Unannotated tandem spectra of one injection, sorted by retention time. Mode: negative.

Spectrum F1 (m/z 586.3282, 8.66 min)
586.320: 1000 | 400.264: 486 | 304.065: 385 | 466.106: 385 | 382.252: 293 | 272.089: 193 | 304.050: 193 | 402.973: 193 | 425.075: 193 | 515.269: 193 | 122.980: 101 | 128.030: 101 | 158.920: 101 | 171.043: 101

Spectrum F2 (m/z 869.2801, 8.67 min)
839.252: 1000 | 647.202: 480 | 839.757: 280 | 869.273: 280 | 341.100: 213 | 485.141: 213 | 503.160: 213 | 545.165: 213 | 809.244: 213 | 318.874: 140 | 383.113: 140 | 467.141: 140 | 485.122: 140 | 485.163: 140

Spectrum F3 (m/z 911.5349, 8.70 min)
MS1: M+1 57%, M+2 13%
911.526: 1000 | 614.061: 14 | 748.089: 14 | 782.465: 14 | 782.488: 14 | 814.141: 14 | 851.190: 14 | 402.979: 7 | 485.138: 7 | 547.067: 7 | 565.035: 7 | 611.126: 7 | 617.932: 7 | 631.051: 7

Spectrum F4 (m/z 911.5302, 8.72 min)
911.525: 1000 | 782.492: 16 | 565.034: 12 | 614.050: 12 | 614.075: 12 | 908.634: 12 | 497.875: 8 | 668.130: 8 | 728.727: 8 | 728.939: 8 | 728.970: 8 | 748.097: 8 | 851.218: 8

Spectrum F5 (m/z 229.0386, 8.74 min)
78.961: 1000 | 145.101: 274 | 149.028: 274 | 59.016: 137 | 96.967: 137 | 211.000: 137

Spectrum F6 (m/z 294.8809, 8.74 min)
111.008: 1000 | 155.000: 156 | 67.019: 71 | 155.017: 64 | 138.984: 46 | 199.008: 43

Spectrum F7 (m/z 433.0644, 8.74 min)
111.008: 1000 | 314.057: 542 | 280.059: 434 | 154.996: 326 | 433.059: 326 | 136.991: 217 | 183.008: 217 | 262.059: 217 | 296.048: 217 | 312.038: 217 | 312.955: 217 | 328.022: 217 | 346.028: 217 | 59.014: 109

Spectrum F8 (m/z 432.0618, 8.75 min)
280.074: 1000 | 279.082: 467 | 313.065: 467 | 432.065: 467 | 59.016: 367 | 78.962: 367 | 262.068: 367 | 346.020: 367 | 111.007: 233 | 113.034: 233 | 128.033: 233 | 145.099: 233 | 151.985: 233 | 196.074: 233

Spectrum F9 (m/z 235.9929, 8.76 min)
61.994: 1000 | 78.961: 421 | 137.988: 276 | 42.004: 145 | 74.026: 145 | 79.955: 145 | 80.913: 145 | 137.033: 145

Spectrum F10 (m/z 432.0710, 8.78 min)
279.078: 1000 | 280.069: 1000 | 59.014: 750 | 128.037: 750 | 182.999: 750 | 314.045: 750 | 314.075: 750 | 78.958: 500 | 96.970: 500 | 184.987: 500 | 261.059: 500 | 262.059: 500 | 276.866: 500 | 312.044: 500

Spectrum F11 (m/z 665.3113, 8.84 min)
261.132: 1000 | 318.869: 304 | 605.281: 304 | 501.938: 183 | 59.011: 122 | 114.058: 122 | 150.053: 122 | 219.104: 122 | 238.909: 122 | 344.898: 122 | 421.970: 122 | 482.965: 122 | 96.965: 61 | 119.030: 61

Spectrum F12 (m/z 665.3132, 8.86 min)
261.130: 1000 | 605.287: 177 | 318.879: 137 | 219.112: 82 | 412.193: 82 | 119.034: 55 | 166.056: 55 | 262.134: 55 | 344.892: 55 | 370.179: 55 | 430.210: 55 | 464.805: 55 | 482.104: 55 | 482.773: 55

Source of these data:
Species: Homo sapiens
Instrument: ABI Sciex 6600 TripleTOF
Study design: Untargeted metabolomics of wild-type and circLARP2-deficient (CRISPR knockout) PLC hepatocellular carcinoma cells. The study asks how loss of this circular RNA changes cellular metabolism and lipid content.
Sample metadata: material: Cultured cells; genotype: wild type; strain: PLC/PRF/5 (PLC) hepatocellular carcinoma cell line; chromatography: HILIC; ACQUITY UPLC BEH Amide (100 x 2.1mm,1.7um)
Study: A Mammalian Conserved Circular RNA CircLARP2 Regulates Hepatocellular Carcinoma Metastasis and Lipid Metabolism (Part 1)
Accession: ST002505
